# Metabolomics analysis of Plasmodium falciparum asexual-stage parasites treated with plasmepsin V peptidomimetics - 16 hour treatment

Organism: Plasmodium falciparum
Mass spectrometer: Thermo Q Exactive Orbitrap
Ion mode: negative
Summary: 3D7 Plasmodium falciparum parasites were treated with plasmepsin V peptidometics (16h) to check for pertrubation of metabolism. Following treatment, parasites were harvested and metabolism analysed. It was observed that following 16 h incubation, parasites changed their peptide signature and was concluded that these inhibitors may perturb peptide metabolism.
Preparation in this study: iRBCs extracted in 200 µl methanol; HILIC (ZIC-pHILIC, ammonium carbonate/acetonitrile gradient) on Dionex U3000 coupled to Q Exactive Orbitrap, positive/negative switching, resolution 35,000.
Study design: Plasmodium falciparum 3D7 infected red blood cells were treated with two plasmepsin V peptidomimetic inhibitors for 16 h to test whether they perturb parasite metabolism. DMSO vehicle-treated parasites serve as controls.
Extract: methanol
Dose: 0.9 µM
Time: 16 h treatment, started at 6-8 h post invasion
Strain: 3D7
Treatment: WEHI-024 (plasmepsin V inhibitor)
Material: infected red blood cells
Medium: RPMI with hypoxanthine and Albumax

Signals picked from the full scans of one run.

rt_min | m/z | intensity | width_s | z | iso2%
28.30 | 225.114 | 1.1e5 | 11 | - | -
28.30 | 289.161 | 4.1e4 | 10 | - | -
28.33 | 846.466 | 1.1e5 | 9 | - | -
28.34 | 137.940 | 1.2e5 | 8 | - | -
28.34 | 451.414 | 8.7e4 | 5 | - | -
28.34 | 250.037 | 8.4e4 | 82 | - | -
28.36 | 118.041 | 9.8e4 | 17 | - | -
28.36 | 623.241 | 9.7e4 | 9 | - | -
28.36 | 233.103 | 7.9e4 | 37 | - | -
28.36 | 951.430 | 6.7e4 | 20 | - | -
28.36 | 129.056 | 6.6e4 | 20 | - | -
28.37 | 248.973 | 9.8e4 | 20 | - | -
28.37 | 239.140 | 7.5e4 | 9 | - | -
28.39 | 517.334 | 6.8e4 | 21 | - | -
28.39 | 747.239 | 5.6e4 | 8 | - | -
28.40 | 170.028 | 1.1e5 | 15 | - | -
28.40 | 570.268 | 7.5e4 | 10 | - | -
28.40 | 663.259 | 6.2e4 | 15 | - | -
28.40 | 167.058 | 6.0e4 | 6 | - | -
28.40 | 827.426 | 4.9e4 | 4 | - | -
28.42 | 154.087 | 6.0e4 | 6 | - | -
28.42 | 163.113 | 5.3e4 | 10 | - | -
28.43 | 144.111 | 4.2e4 | 14 | - | -
28.43 | 306.077 | 4.1e4 | 11 | - | -
28.45 | 656.139 | 6.2e4 | 15 | 2 | -
28.45 | 227.130 | 4.7e4 | 19 | - | -
28.45 | 645.147 | 4.6e4 | 9 | - | -
28.45 | 603.156 | 4.4e4 | 10 | - | -
28.47 | 740.617 | 4.1e4 | 3 | - | -
28.48 | 229.109 | 2.4e5 | 21 | 1 | -
28.48 | 207.125 | 4.9e4 | 10 | - | -
28.50 | 120.972 | 4.6e4 | 9 | - | -
28.51 | 276.110 | 7.9e4 | 17 | - | -
28.51 | 292.909 | 4.2e4 | 17 | - | -
28.51 | 225.199 | 4.1e4 | 11 | - | -
28.53 | 416.842 | 5.0e4 | 10 | - | -
28.55 | 312.011 | 8.2e4 | 83 | - | -
28.55 | 103.015 | 5.7e4 | 56 | - | -
28.56 | 130.087 | 4.1e4 | 29 | - | -
28.58 | 163.051 | 1.0e5 | 22 | - | -
28.60 | 165.031 | 9.0e4 | 17 | - | -
28.61 | 377.983 | 7.1e4 | 58 | - | -
28.63 | 168.050 | 6.2e4 | 47 | - | -
28.63 | 417.976 | 4.7e4 | 41 | - | -
28.63 | 163.113 | 4.3e4 | 6 | - | -
28.64 | 120.045 | 6.6e4 | 21 | - | -
28.64 | 143.071 | 4.7e4 | 11 | - | -
28.68 | 216.994 | 8.1e4 | 17 | - | -
28.69 | 96.988 | 7.1e4 | 25 | - | -
28.71 | 96.970 | 7.7e4 | 83 | - | -
28.71 | 495.841 | 4.3e4 | 9 | - | -
28.73 | 652.787 | 1.3e5 | 121 | - | -
28.74 | 348.022 | 6.4e4 | 23 | - | -
28.76 | 91.022 | 6.9e4 | 41 | - | -
28.77 | 218.991 | 5.1e4 | 20 | - | -
28.79 | 146.025 | 7.1e4 | 22 | - | -
28.81 | 663.807 | 4.4e4 | 19 | - | -
28.82 | 526.830 | 8.4e4 | 12 | - | -
28.82 | 758.758 | 6.1e4 | 13 | - | -
28.82 | 610.826 | 5.5e4 | 4 | - | -
28.87 | 420.878 | 4.2e4 | 8 | - | -
28.99 | 325.904 | 4.3e4 | 9 | - | -
29.00 | 524.868 | 4.7e4 | 8 | - | -
29.09 | 833.744 | 4.2e4 | 6 | - | -
29.10 | 150.002 | 1.9e5 | 23 | 1 | -
29.10 | 557.841 | 5.1e4 | 5 | - | -
29.14 | 666.280 | 4.4e4 | 8 | - | -
29.17 | 137.036 | 9.0e4 | 22 | - | -
29.18 | 758.762 | 5.7e4 | 20 | - | -
29.22 | 526.837 | 1.0e5 | 42 | - | -
29.25 | 96.988 | 7.3e4 | 13 | - | -
29.27 | 420.878 | 5.3e4 | 6 | - | -
29.40 | 96.988 | 6.4e4 | 17 | - | -
29.41 | 719.266 | 5.0e4 | 10 | - | -
29.45 | 875.687 | 4.3e4 | 31 | - | -
29.46 | 580.315 | 5.6e4 | 18 | - | -
29.48 | 196.019 | 8.2e4 | 28 | - | -
29.53 | 144.111 | 4.5e4 | 37 | - | -
29.54 | 149.018 | 6.5e4 | 16 | - | -
29.58 | 547.827 | 4.3e4 | 7 | - | -
29.59 | 683.441 | 6.7e4 | 4 | - | -
29.61 | 373.885 | 4.9e4 | 12 | - | -
29.61 | 613.298 | 4.6e4 | 15 | - | -
29.61 | 145.971 | 4.4e4 | 22 | - | -
29.61 | 683.818 | 4.3e4 | 9 | - | -
29.63 | 96.988 | 6.0e4 | 11 | - | -
29.63 | 504.860 | 4.4e4 | 25 | - | -
29.71 | 101.981 | 4.8e4 | 46 | - | -
29.77 | 313.917 | 4.6e4 | 9 | - | -
29.82 | 96.988 | 7.6e4 | 27 | - | -
29.85 | 754.085 | 6.0e4 | 16 | - | -
29.87 | 130.087 | 4.6e4 | 11 | - | -
29.89 | 758.761 | 6.9e4 | 34 | - | -
29.89 | 420.878 | 6.2e4 | 11 | - | -
29.90 | 408.855 | 5.5e4 | 17 | - | -
29.90 | 655.290 | 5.0e4 | 4 | - | -
29.92 | 557.842 | 6.1e4 | 12 | - | -
29.97 | 504.860 | 5.5e4 | 6 | - | -
30.05 | 326.188 | 4.6e4 | 7 | - | -
30.08 | 355.873 | 5.3e4 | 15 | - | -
30.10 | 204.913 | 4.1e4 | 16 | - | -
30.13 | 580.315 | 6.3e4 | 12 | - | -
30.17 | 144.111 | 5.5e4 | 19 | - | -
30.18 | 866.720 | 4.9e4 | 5 | - | -
30.18 | 800.774 | 4.1e4 | 12 | - | -
30.21 | 643.798 | 6.4e4 | 12 | - | -
30.25 | 886.728 | 7.4e4 | 66 | - | -
30.30 | 417.859 | 5.1e4 | 6 | - | -
30.35 | 96.988 | 9.2e4 | 36 | - | -
30.35 | 736.799 | 6.8e4 | 23 | - | -
30.36 | 772.747 | 4.5e4 | 15 | - | -
30.39 | 633.300 | 4.8e4 | 8 | - | -
30.39 | 683.819 | 4.4e4 | 30 | - | -
30.41 | 716.789 | 5.3e4 | 25 | - | -
30.41 | 845.227 | 4.4e4 | 4 | - | -
30.43 | 420.878 | 5.9e4 | 10 | - | -
30.46 | 747.791 | 4.9e4 | 9 | - | -
30.46 | 769.772 | 4.5e4 | 9 | - | -
30.48 | 652.784 | 9.9e4 | 11 | - | -
30.49 | 758.766 | 5.6e4 | 34 | - | -
30.49 | 355.873 | 5.0e4 | 25 | - | -
30.49 | 656.138 | 4.6e4 | 9 | - | -
30.51 | 557.843 | 7.4e4 | 6 | - | -
30.51 | 504.860 | 5.8e4 | 7 | - | -
30.52 | 508.836 | 5.2e4 | 31 | - | -
30.54 | 792.245 | 5.5e4 | 7 | - | -
30.54 | 1037.659 | 4.6e4 | 16 | - | -
30.56 | 898.210 | 4.1e4 | 11 | - | -
30.62 | 417.860 | 4.1e4 | 4 | - | -
30.64 | 143.071 | 4.1e4 | 20 | - | -
30.67 | 842.766 | 5.2e4 | 7 | - | -
30.67 | 855.727 | 5.1e4 | 19 | - | -
30.70 | 193.123 | 4.6e4 | 17 | - | -
30.70 | 312.173 | 4.5e4 | 8 | - | -
30.72 | 167.058 | 4.1e4 | 13 | - | -
30.74 | 1056.652 | 4.9e4 | 11 | - | -
30.74 | 845.230 | 4.6e4 | 20 | - | -
30.75 | 686.281 | 6.6e4 | 10 | - | -
30.75 | 800.775 | 5.3e4 | 6 | - | -
30.77 | 719.765 | 7.0e4 | 21 | - | -
30.77 | 1089.637 | 4.7e4 | 11 | - | -
30.79 | 633.299 | 4.8e4 | 15 | - | -
30.80 | 1037.655 | 5.8e4 | 5 | - | -
30.80 | 119.050 | 5.2e4 | 66 | - | -
30.83 | 760.755 | 8.9e4 | 41 | - | -
30.83 | 758.778 | 6.6e4 | 14 | - | -
30.85 | 762.485 | 4.8e4 | 25 | - | -
30.87 | 408.855 | 4.3e4 | 12 | - | -
30.88 | 666.782 | 5.4e4 | 10 | - | -
30.90 | 96.988 | 1.0e5 | 27 | - | -
30.90 | 652.787 | 8.4e4 | 17 | - | -
30.93 | 312.011 | 4.7e4 | 7 | - | -
30.95 | 613.299 | 7.7e4 | 75 | - | -
30.96 | 864.719 | 6.4e4 | 10 | - | -
30.98 | 727.781 | 5.1e4 | 9 | - | -
30.98 | 560.817 | 4.2e4 | 8 | - | -
31.00 | 758.761 | 5.6e4 | 5 | - | -
31.00 | 906.738 | 5.0e4 | 9 | - | -
31.00 | 739.762 | 4.8e4 | 22 | - | -
31.03 | 746.753 | 5.9e4 | 5 | - | -
31.03 | 853.756 | 4.5e4 | 9 | - | -
31.05 | 105.936 | 5.4e4 | 9 | - | -
31.05 | 838.057 | 5.4e4 | 4 | - | -
31.05 | 944.023 | 4.5e4 | 11 | - | -
31.06 | 560.316 | 5.9e4 | 5 | - | -
31.08 | 1003.671 | 7.5e4 | 19 | - | -
31.09 | 325.904 | 6.5e4 | 10 | - | -
31.13 | 416.842 | 4.4e4 | 7 | - | -
31.16 | 630.834 | 5.3e4 | 7 | - | -
31.16 | 100.979 | 4.2e4 | 11 | - | -
31.17 | 236.105 | 4.2e4 | 12 | - | -
31.19 | 547.827 | 4.8e4 | 9 | - | -
31.22 | 873.379 | 6.7e4 | 6 | - | -
31.24 | 825.229 | 4.2e4 | 7 | - | -
31.26 | 758.769 | 6.7e4 | 30 | - | -
31.27 | 739.262 | 7.1e4 | 5 | - | -
31.34 | 769.773 | 6.7e4 | 34 | - | -
31.34 | 485.853 | 5.6e4 | 21 | - | -
31.34 | 408.855 | 4.5e4 | 9 | - | -
31.35 | 860.048 | 6.5e4 | 16 | - | -
31.37 | 633.797 | 5.2e4 | 4 | - | -
31.39 | 96.988 | 1.1e5 | 18 | - | -
31.39 | 420.878 | 7.0e4 | 15 | - | -
31.42 | 789.407 | 1.2e5 | 20 | - | -
31.44 | 1071.984 | 5.5e4 | 5 | - | -
31.44 | 746.751 | 4.8e4 | 21 | - | -
31.44 | 655.291 | 4.6e4 | 16 | - | -
31.44 | 972.685 | 4.5e4 | 15 | - | -
31.45 | 504.860 | 5.2e4 | 5 | - | -
31.47 | 758.780 | 7.8e4 | 6 | - | -
31.47 | 493.868 | 4.1e4 | 8 | - | -
31.50 | 811.763 | 5.3e4 | 12 | - | -
31.52 | 686.781 | 6.0e4 | 12 | - | -
31.53 | 739.263 | 6.6e4 | 18 | - | -
31.57 | 1015.677 | 4.7e4 | 19 | - | -
31.57 | 656.137 | 4.4e4 | 7 | - | -
31.58 | 724.774 | 4.7e4 | 3 | - | -
31.60 | 725.808 | 4.6e4 | 7 | - | -
31.65 | 526.834 | 1.7e5 | 145 | - | -
31.65 | 800.773 | 4.8e4 | 12 | - | -
31.68 | 716.791 | 9.0e4 | 8 | - | -
31.71 | 188.906 | 4.6e4 | 9 | - | -
31.71 | 931.193 | 4.2e4 | 14 | - | -
31.73 | 727.780 | 5.3e4 | 11 | - | -
31.76 | 789.407 | 1.0e5 | 7 | - | -
31.76 | 747.791 | 6.9e4 | 20 | - | -
31.79 | 560.817 | 6.0e4 | 4 | - | -
31.79 | 1142.619 | 5.4e4 | 28 | - | -
31.81 | 817.400 | 4.3e4 | 5 | - | -
31.81 | 188.922 | 4.1e4 | 11 | - | -
31.82 | 939.704 | 6.0e4 | 13 | - | -
31.82 | 580.816 | 4.5e4 | 13 | - | -
31.86 | 702.795 | 4.1e4 | 5 | - | -
